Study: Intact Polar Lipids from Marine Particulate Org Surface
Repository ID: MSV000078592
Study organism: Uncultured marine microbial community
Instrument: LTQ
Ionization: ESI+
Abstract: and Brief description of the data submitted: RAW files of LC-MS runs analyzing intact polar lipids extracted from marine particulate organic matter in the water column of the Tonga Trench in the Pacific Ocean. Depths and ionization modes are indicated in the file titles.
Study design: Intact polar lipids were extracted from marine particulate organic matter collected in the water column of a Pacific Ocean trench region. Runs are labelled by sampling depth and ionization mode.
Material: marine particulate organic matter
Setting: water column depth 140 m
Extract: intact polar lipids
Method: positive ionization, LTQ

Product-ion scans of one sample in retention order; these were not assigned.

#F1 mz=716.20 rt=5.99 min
283.200:7 285.196:100 309.223:41 311.356:6 517.427:2 518.509:4 519.500:34 535.643:5 537.060:57 680.967:4 681.607:6 698.874:8

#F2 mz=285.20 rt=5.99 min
79.003:3 80.962:29 83.059:4 85.012:9 89.002:6 95.090:57 97.062:19 99.009:2 100.989:2 103.008:10 107.097:3 108.968:49 111.005:18 117.112:9 123.036:42 125.102:2 131.094:3 137.111:25 150.996:3 187.031:3 193.240:9 211.036:39 229.155:100

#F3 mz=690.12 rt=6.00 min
240.024:17 283.297:34 285.316:47 411.279:21 448.136:17 459.211:21 461.460:21 493.486:23 511.157:17 593.339:17 602.283:18 603.290:33 604.945:18 619.047:27 625.195:16 626.528:16 629.347:44 637.647:17 643.201:20 644.477:16 653.485:20 657.318:67 658.721:26 661.340:48 670.764:100 671.494:51 672.351:34 688.612:34

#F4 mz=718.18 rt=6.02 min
283.265:5 284.194:3 285.208:100 286.215:47 309.217:42 310.206:19 311.292:10 312.366:3 519.398:16 520.427:31 521.536:2 536.327:4 537.206:45 538.208:52 539.212:4 681.449:5 682.483:11 698.887:11 699.993:9

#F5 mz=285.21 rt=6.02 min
80.995:31 81.996:5 83.019:11 84.989:9 95.005:72 96.056:9 97.083:22 98.054:8 99.133:7 101.022:4 103.048:12 109.012:63 110.121:7 111.015:25 112.047:4 122.998:36 124.029:11 137.045:35 138.056:4 145.114:6 151.120:5 162.875:3 193.190:6 194.205:3 211.035:52 212.194:19 229.219:100 230.222:28

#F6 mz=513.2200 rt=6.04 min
454.237:7 455.256:3 457.217:2 469.247:34 470.244:14 483.196:6 484.321:5 485.290:30 486.259:10 496.287:2 498.167:100 499.205:35

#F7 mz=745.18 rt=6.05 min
285.173:31 311.271:25 313.211:17 371.144:17 469.218:74 472.322:17 487.522:21 489.260:24 517.219:32 519.362:18 521.310:15 547.558:33 565.378:94 578.828:16 579.508:29 582.651:42 596.547:17 603.910:18 621.685:20 649.423:26 653.204:18 655.475:16 663.137:18 709.395:30 725.515:28 726.511:32 727.399:100 743.591:19

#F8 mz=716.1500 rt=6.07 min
283.217:7 285.172:100 309.195:41 311.264:6 517.419:4 518.388:5 519.521:33 535.405:7 537.066:60 681.396:8 698.584:4 699.226:3

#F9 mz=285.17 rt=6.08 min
78.915:4 81.027:26 83.063:5 85.082:5 89.114:6 93.034:3 95.005:48 97.066:15 99.043:3 103.060:5 108.998:40 111.092:22 117.080:4 123.004:31 124.945:2 131.022:3 136.994:19 151.182:4 193.203:7 210.984:36 229.130:100

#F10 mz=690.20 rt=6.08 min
257.314:20 283.233:55 284.149:19 285.142:35 311.319:8 411.392:11 453.342:8 492.207:9 509.924:43 511.039:32 513.321:10 593.577:11 602.336:18 603.414:10 604.279:14 605.981:11 618.360:13 630.180:12 643.131:10 653.851:15 657.190:41 659.294:11 661.131:17 662.510:23 670.960:100 671.718:32 672.561:40 673.336:22

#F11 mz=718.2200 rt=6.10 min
283.198:6 284.234:3 285.204:100 286.280:44 309.237:40 310.228:20 311.253:5 312.212:2 519.400:18 520.435:25 536.315:3 537.118:50 538.192:48 681.382:8 682.392:9 698.010:3 698.850:12 699.878:10

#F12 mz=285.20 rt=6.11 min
79.014:4 81.023:33 82.103:5 83.004:7 85.094:15 89.031:10 95.083:71 96.116:9 97.003:31 97.997:6 103.010:10 107.122:5 109.067:53 110.040:10 111.055:28 117.158:7 121.147:4 123.061:49 123.961:9 125.025:5 137.153:23 151.195:7 159.150:5 193.195:10 211.167:42 212.203:11 229.140:100 230.235:43

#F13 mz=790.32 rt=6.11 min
241.165:3 243.180:2 257.170:3 259.212:2 307.232:3 309.304:4 333.208:24 334.279:8 335.247:20 336.272:3 337.321:10 495.338:2 501.301:3 518.496:2 519.386:6 592.388:5 593.497:19 609.563:9 610.431:39 611.412:100 754.500:6 755.477:11 771.222:3 772.206:5 773.249:5

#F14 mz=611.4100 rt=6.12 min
173.143:7 239.242:8 241.220:17 255.167:8 257.113:13 259.161:8 279.241:7 281.285:7 285.249:8 307.358:9 311.376:6 321.166:7 331.210:10 333.321:16 335.368:15 337.235:22 409.390:7 419.087:6 421.446:9 500.465:8 501.385:23 511.397:6 513.244:10 518.586:21 519.548:60 537.513:11 592.428:19 593.470:100

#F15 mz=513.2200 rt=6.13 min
454.242:8 455.231:3 457.231:3 469.204:38 470.261:16 483.193:6 484.173:4 485.229:31 486.273:13 496.251:2 498.142:100 499.188:37 513.219:9

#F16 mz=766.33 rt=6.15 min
255.140:4 285.230:3 309.340:7 310.216:4 311.296:34 312.295:16 334.282:5 335.393:4 337.192:13 338.287:14 475.869:4 491.656:3 495.486:11 519.187:5 520.429:4 521.523:14 522.462:3 567.836:8 568.447:20 569.444:9 585.377:17 586.451:100 587.523:41 712.109:3 730.551:14 731.607:4 747.866:16 748.617:8

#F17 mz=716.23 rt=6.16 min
283.225:6 285.177:100 309.219:42 311.238:6 517.407:2 518.491:6 519.424:33 535.230:3 536.051:5 537.208:59 681.449:7 699.014:5

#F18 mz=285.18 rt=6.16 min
78.989:3 81.044:29 82.908:8 84.948:13 88.938:6 93.079:3 94.965:72 97.032:20 98.853:2 103.013:9 109.069:47 111.089:21 116.997:4 123.059:37 125.034:3 130.945:4 137.149:23 151.141:5 159.146:4 172.992:2 191.206:2 193.177:10 211.101:43 229.251:100

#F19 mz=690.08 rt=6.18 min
257.199:16 281.201:18 283.209:41 285.160:57 311.322:18 401.235:15 491.415:30 509.078:63 510.231:23 510.947:20 550.438:13 574.499:16 604.316:19 616.577:14 617.379:13 629.638:24 630.444:13 645.395:12 653.513:18 656.639:13 657.402:41 658.267:19 660.439:15 661.411:15 662.431:12 670.387:100 671.440:50 672.500:18

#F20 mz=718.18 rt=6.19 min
283.202:7 284.259:3 285.231:100 286.295:41 309.209:37 310.217:21 311.300:6 312.243:2 519.404:18 520.481:27 536.291:3 537.114:41 538.165:48 539.133:2 681.367:6 682.440:8 698.591:12 699.488:8 700.210:4

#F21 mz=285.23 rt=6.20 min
78.972:4 81.019:32 81.954:4 82.958:6 85.015:17 88.990:10 95.030:77 95.949:10 97.040:25 102.913:7 109.077:52 110.028:8 111.012:20 112.026:6 120.947:3 122.108:4 123.100:39 124.108:6 137.128:26 151.025:11 152.956:4 192.156:4 193.086:8 194.116:5 211.062:47 212.129:10 229.157:100 230.205:29

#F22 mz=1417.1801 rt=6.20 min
525.261:54 529.157:33 531.303:41 559.241:40 592.005:31 698.982:38 717.334:40 721.539:36 724.477:31 731.399:36 867.528:39 868.623:38 870.551:37 906.275:34 943.664:41 985.867:31 1137.695:55 1139.589:88 1151.496:43 1274.542:30 1286.302:53 1338.800:32 1356.599:45 1357.399:70 1361.858:31 1370.774:39 1397.608:51 1398.808:100

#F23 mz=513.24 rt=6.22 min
454.231:7 455.257:3 457.313:2 469.248:35 470.219:15 483.168:8 484.185:4 485.217:32 486.218:12 496.251:2 498.158:100 499.179:33

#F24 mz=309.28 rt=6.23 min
91.035:17 92.963:13 95.065:28 96.972:10 105.049:14 106.968:20 108.975:26 119.047:16 121.007:29 123.051:19 132.994:25 135.132:45 136.983:13 139.018:7 147.040:29 149.125:18 151.111:14 153.094:8 161.111:34 165.060:8 175.115:20 189.141:10 217.097:100 218.111:8 235.149:77 236.254:7 248.952:6 291.151:33

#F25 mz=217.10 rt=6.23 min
67.067:5 81.029:7 90.955:11 93.106:15 94.998:12 105.071:12 108.947:11 119.038:28 120.013:2 121.061:52 122.957:10 133.095:76 135.070:67 137.086:11 147.112:100 147.952:4 149.141:10 161.080:83 162.147:9 174.933:55 176.067:2

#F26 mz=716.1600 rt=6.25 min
283.162:9 285.237:100 309.197:44 311.194:7 517.428:6 518.578:11 519.523:32 535.479:10 536.281:8 537.122:50 681.383:8 697.070:2 698.543:6 699.342:3

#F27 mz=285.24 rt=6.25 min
78.941:3 80.957:25 83.013:7 85.040:8 88.982:5 93.042:2 95.008:46 97.086:18 99.068:3 102.993:13 109.047:39 110.981:18 117.079:4 122.997:28 135.070:2 136.999:17 151.127:4 159.083:3 193.051:7 209.048:2 211.064:42 229.176:100

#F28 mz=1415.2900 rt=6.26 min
513.357:46 545.261:47 569.210:31 589.390:17 593.320:29 597.488:28 605.125:24 693.521:22 716.183:18 724.276:20 891.510:38 910.102:18 945.253:18 955.458:22 968.380:19 981.982:34 987.138:22 1062.700:33 1084.738:24 1088.313:19 1135.548:67 1137.201:40 1138.441:31 1186.709:23 1383.167:38 1395.202:20 1396.263:100 1397.921:66

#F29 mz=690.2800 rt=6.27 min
258.219:19 283.186:27 285.339:67 432.145:11 436.690:14 447.065:11 492.259:15 493.353:28 508.619:18 509.946:28 510.766:35 543.298:13 546.480:15 550.044:11 559.221:11 569.080:10 598.703:22 601.085:11 629.505:12 630.438:26 633.348:12 643.376:32 647.538:13 653.011:10 657.298:72 658.235:21 671.150:100 672.159:12

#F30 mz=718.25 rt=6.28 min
283.153:4 284.206:3 285.199:100 286.210:47 309.186:29 310.221:20 311.267:14 312.306:3 519.397:9 520.399:33 521.473:6 536.645:14 537.947:77 539.213:11 681.498:4 682.425:13 698.834:7 699.657:7 700.471:6

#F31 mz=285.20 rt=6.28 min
79.025:3 81.005:34 83.063:7 85.056:11 89.096:8 92.911:5 95.002:87 96.016:9 96.934:31 103.047:14 109.035:49 110.097:14 110.990:27 113.133:10 123.116:38 123.973:12 131.032:3 134.991:6 137.040:29 144.915:8 151.164:8 153.096:3 193.094:4 209.095:7 211.021:38 212.206:13 229.122:100 230.259:30

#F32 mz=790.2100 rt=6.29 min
241.257:3 243.271:3 257.242:3 259.143:4 307.215:5 331.238:7 332.342:4 333.210:39 334.258:20 335.258:15 336.201:9 337.387:4 495.235:3 499.501:3 500.414:3 517.398:3 518.405:5 591.373:11 592.412:13 593.478:3 609.410:66 610.436:100 611.514:20 753.289:9 754.377:13 770.968:6 771.569:6 772.356:8

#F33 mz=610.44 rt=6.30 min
183.062:9 199.126:10 223.063:9 241.256:9 243.215:12 257.160:17 258.083:13 259.182:18 331.217:22 333.360:33 335.409:22 339.135:20 444.327:10 482.449:14 485.341:13 499.353:22 500.441:10 501.292:12 507.614:10 517.245:56 518.455:55 519.529:21 535.404:12 536.387:9 566.318:10 591.385:68 592.413:100 593.491:16

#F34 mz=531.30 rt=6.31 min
459.309:5 460.325:2 472.285:2 503.259:10 504.270:3 513.205:100 514.205:38

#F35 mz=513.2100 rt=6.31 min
454.224:8 455.202:3 457.326:3 469.192:39 470.205:14 483.143:5 484.258:4 485.220:34 486.313:12 496.166:3 497.349:6 498.214:100 499.179:36

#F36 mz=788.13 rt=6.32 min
241.129:4 257.179:3 259.169:3 305.239:2 307.327:3 331.302:5 333.195:33 335.267:11 337.203:2 359.233:2 495.275:2 499.521:4 517.417:7 591.435:17 607.324:3 609.367:100 753.316:14 769.514:3 771.270:3

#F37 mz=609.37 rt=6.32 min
174.980:10 199.080:14 239.191:10 243.112:11 253.152:8 255.037:9 257.174:12 259.176:13 277.221:9 281.144:11 331.352:14 333.225:39 335.327:27 337.224:11 339.385:14 349.235:12 387.304:15 391.342:9 445.445:9 485.430:11 499.510:33 507.451:9 511.537:9 517.426:87 525.502:12 535.487:19 539.454:10 591.427:100

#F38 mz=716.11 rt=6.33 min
283.185:14 285.193:100 309.205:45 310.206:3 311.217:7 517.405:16 518.391:17 519.436:31 535.282:32 536.354:25 537.175:45 679.340:4 680.263:2 681.435:9 697.088:3 698.286:6 699.137:5

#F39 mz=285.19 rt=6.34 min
78.954:5 81.025:27 83.044:3 85.096:10 88.968:5 95.042:62 96.921:17 99.068:3 103.045:8 109.006:44 111.034:21 116.967:2 123.113:36 135.164:3 137.074:20 145.020:5 151.001:3 173.113:4 193.193:9 211.006:46 229.215:100

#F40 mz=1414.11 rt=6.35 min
388.751:20 493.137:19 513.437:35 517.470:27 545.039:19 645.202:21 690.341:15 721.708:18 722.550:16 746.266:25 770.200:33 908.756:19 944.088:17 1012.710:23 1090.474:17 1132.849:22 1133.591:21 1136.130:60 1178.032:21 1181.789:33 1272.619:42 1328.472:18 1353.584:27 1367.390:18 1368.370:56 1380.678:100 1394.855:68 1414.089:25

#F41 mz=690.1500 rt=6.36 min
257.286:19 281.281:7 283.240:61 284.159:14 285.216:100 309.214:7 509.133:41 510.090:42 511.208:54 518.532:7 567.493:7 574.286:9 593.481:7 616.825:7 629.192:8 636.370:6 639.899:8 641.434:7 647.390:6 653.349:14 654.534:6 657.000:50 658.968:7 661.097:10 662.324:15 670.559:30 671.652:61 673.090:15

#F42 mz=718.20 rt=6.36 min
283.195:7 284.190:3 285.219:100 286.225:41 309.216:42 310.197:21 311.235:6 312.235:2 519.501:19 520.459:24 537.130:50 538.185:50 681.353:8 682.435:12 698.800:14 699.491:3 700.143:10

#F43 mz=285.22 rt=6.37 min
78.990:9 80.988:32 81.953:8 83.035:14 85.043:13 89.029:8 92.951:4 95.033:74 96.121:14 97.090:30 98.085:7 102.956:10 109.033:66 110.132:16 111.011:30 112.119:7 117.865:3 122.038:3 123.062:51 124.046:14 137.067:34 138.121:6 151.034:7 158.958:5 194.242:4 211.086:64 212.020:8 229.181:100

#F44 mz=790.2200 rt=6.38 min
241.261:5 257.129:3 259.183:3 260.259:2 307.270:5 331.152:6 333.225:39 334.232:16 335.205:19 336.215:8 337.348:3 359.377:2 495.331:2 499.408:2 500.511:3 517.541:4 518.457:4 591.399:9 592.456:15 593.386:3 609.385:58 610.436:100 611.555:14 753.383:8 754.419:13 770.767:5 771.640:6 772.572:5

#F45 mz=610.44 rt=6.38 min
239.251:20 241.131:29 255.202:14 257.216:18 259.210:26 285.094:12 331.263:21 333.264:29 334.215:19 335.229:34 336.271:25 405.255:11 423.335:12 474.435:12 498.998:14 499.610:18 500.405:24 511.984:13 513.003:15 517.349:35 518.475:61 525.536:12 526.514:13 535.517:14 574.410:11 591.532:100 592.508:88 593.510:22

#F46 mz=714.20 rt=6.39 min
283.189:20 307.245:3 309.193:26 371.111:2 439.277:2 517.375:77 534.843:12 535.470:100 597.649:2 679.401:12 695.048:5 696.384:8 697.007:6

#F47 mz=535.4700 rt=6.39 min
217.168:4 283.297:4 309.332:2 321.245:2 323.339:3 335.344:3 349.370:2 425.443:5 443.426:41 461.477:12 499.513:7 517.428:100

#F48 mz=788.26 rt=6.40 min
241.202:3 243.192:2 257.183:2 259.222:3 305.162:3 307.267:4 331.197:6 333.225:35 335.264:14 495.344:3 499.432:4 517.439:7 591.388:16 609.357:100 753.428:11 770.461:2 771.362:3

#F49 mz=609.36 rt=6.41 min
171.085:6 173.128:8 199.113:7 239.163:7 241.083:21 243.095:8 253.308:8 257.205:21 259.182:15 267.124:6 305.261:6 309.367:6 313.237:7 321.128:10 331.167:14 333.210:32 335.249:21 337.260:11 361.305:7 367.325:5 379.286:5 433.489:8 485.494:6 499.475:18 517.518:54 525.332:6 535.546:16 591.430:100

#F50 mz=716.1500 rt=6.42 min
283.190:10 285.188:100 309.216:45 310.193:2 311.336:6 517.430:7 518.382:15 519.412:37 535.423:10 536.420:25 537.236:42 680.514:2 681.390:8 698.851:10

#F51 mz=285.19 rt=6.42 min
78.999:5 80.966:30 83.015:7 84.950:5 88.879:9 93.015:4 94.965:65 97.049:23 98.951:3 102.960:17 109.065:43 110.053:4 111.037:19 117.041:7 123.029:32 131.010:3 136.934:22 151.162:5 159.102:2 172.971:2 187.080:2 191.018:5 192.126:3 193.198:6 211.070:39 229.202:100
